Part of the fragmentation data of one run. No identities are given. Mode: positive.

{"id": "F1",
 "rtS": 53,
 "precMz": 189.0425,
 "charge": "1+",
 "msms": {"55.041": 9, "57.055": 17, "58.051": 20, "59.034": 5, "59.059": 22, "60.065": 16, "66.032": 23, "68.968": 100, "69.944": 7, "69.969": 25, "70.965": 60, "86.958": 69, "87.968": 24, "88.954": 5, "105.052": 5, "121.069": 4}}

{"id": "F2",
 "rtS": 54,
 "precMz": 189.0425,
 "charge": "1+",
 "msms": {"51.925": 24, "57.057": 50, "58.051": 100, "59.056": 42, "60.068": 79, "60.996": 30, "65.027": 47, "66.031": 26, "68.968": 99, "69.969": 35, "70.943": 18, "70.966": 27, "77.027": 36, "86.960": 60, "88.957": 35, "90.978": 23, "91.037": 27, "102.953": 14, "107.018": 13, "128.906": 16, "134.077": 26, "174.071": 22}}

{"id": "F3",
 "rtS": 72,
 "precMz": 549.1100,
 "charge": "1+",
 "msms": {"242.061": 100, "243.061": 20, "286.048": 13}}

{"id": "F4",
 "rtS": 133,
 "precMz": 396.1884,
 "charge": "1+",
 "msms": {"85.064": 100, "106.080": 28, "122.058": 70, "130.062": 20, "131.069": 21, "144.085": 61, "194.108": 24, "222.111": 37, "240.122": 17, "300.131": 23, "372.918": 40}}

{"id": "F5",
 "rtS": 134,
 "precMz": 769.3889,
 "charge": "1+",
 "msms": {"221.125": 10, "240.120": 13, "396.190": 100, "397.191": 32, "398.195": 5}}

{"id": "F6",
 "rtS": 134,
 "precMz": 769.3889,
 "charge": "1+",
 "msms": {"198.056": 5, "221.128": 13, "240.124": 12, "396.190": 100, "397.193": 26, "398.191": 4}}

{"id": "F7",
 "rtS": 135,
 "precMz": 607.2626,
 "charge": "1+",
 "msms": {"141.048": 9, "194.114": 11, "207.056": 10, "224.082": 11, "240.121": 13, "249.121": 9, "306.115": 8, "350.186": 14, "363.122": 11, "390.128": 9, "391.112": 15, "405.184": 11, "406.172": 40, "407.188": 24, "408.146": 21, "507.208": 25, "508.208": 12, "562.237": 17, "563.235": 11, "590.230": 18, "591.242": 9, "607.262": 100}}

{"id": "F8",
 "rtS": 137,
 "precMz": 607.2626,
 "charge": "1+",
 "msms": {"135.072": 12, "158.060": 10, "178.124": 10, "194.111": 25, "224.080": 14, "283.024": 15, "350.179": 21, "351.175": 11, "363.119": 13, "380.191": 16, "391.113": 31, "406.174": 58, "407.172": 11, "408.140": 13, "507.223": 14, "508.230": 10, "535.205": 15, "562.250": 14, "563.247": 21, "590.230": 44, "591.239": 10, "607.262": 100}}

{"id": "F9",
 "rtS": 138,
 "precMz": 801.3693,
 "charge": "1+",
 "msms": {"114.102": 6, "120.080": 100, "121.088": 9, "130.103": 7, "140.070": 6, "158.091": 7, "175.118": 52, "185.071": 13, "201.100": 12, "268.134": 46, "269.134": 10, "287.122": 6, "296.124": 24, "315.111": 80, "316.110": 28, "332.137": 7, "342.153": 8, "342.171": 6, "359.176": 8, "628.255": 7, "628.284": 6, "801.365": 64}}

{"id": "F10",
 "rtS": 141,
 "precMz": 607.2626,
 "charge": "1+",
 "msms": {"110.068": 21, "178.117": 21, "181.068": 18, "196.093": 15, "222.106": 16, "277.071": 13, "279.129": 14, "279.170": 13, "350.185": 38, "363.121": 29, "364.117": 46, "380.190": 23, "391.109": 28, "406.170": 87, "408.133": 19, "418.119": 15, "507.212": 17, "508.211": 12, "517.191": 12, "562.238": 13, "590.228": 26, "607.262": 100}}

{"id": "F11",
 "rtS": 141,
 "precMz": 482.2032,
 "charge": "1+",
 "msms": {"69.068": 32, "70.898": 41, "74.065": 27, "104.057": 76, "104.103": 26, "120.079": 25, "140.068": 28, "144.102": 34, "167.062": 46, "181.076": 42, "187.082": 23, "201.074": 24, "215.046": 24, "242.082": 28, "274.120": 24, "290.118": 26, "330.129": 36, "334.146": 72, "345.122": 28, "422.187": 21, "437.181": 27, "482.200": 100}}

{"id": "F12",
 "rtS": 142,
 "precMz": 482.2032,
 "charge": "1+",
 "msms": {"67.016": 31, "81.069": 12, "97.071": 12, "113.000": 53, "158.108": 27, "163.070": 9, "178.001": 6, "187.079": 28, "189.074": 57, "223.103": 17, "244.088": 27, "261.029": 20, "261.226": 23, "291.115": 10, "318.110": 10, "327.185": 16, "334.145": 100, "348.135": 16, "366.077": 7, "421.185": 17, "436.204": 7, "482.203": 89}}

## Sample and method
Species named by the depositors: Marine sponges, algae and tunicates
Study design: The study prioritised one sponge extract containing a new alkaloid family.
This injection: method: UPLC-QTOF MS/MS, Agilent 6545; extract: n-BuOH partition of EtOH extract; material: marine sponge n-BuOH extract
Title: Marine Specimens Lab
Repository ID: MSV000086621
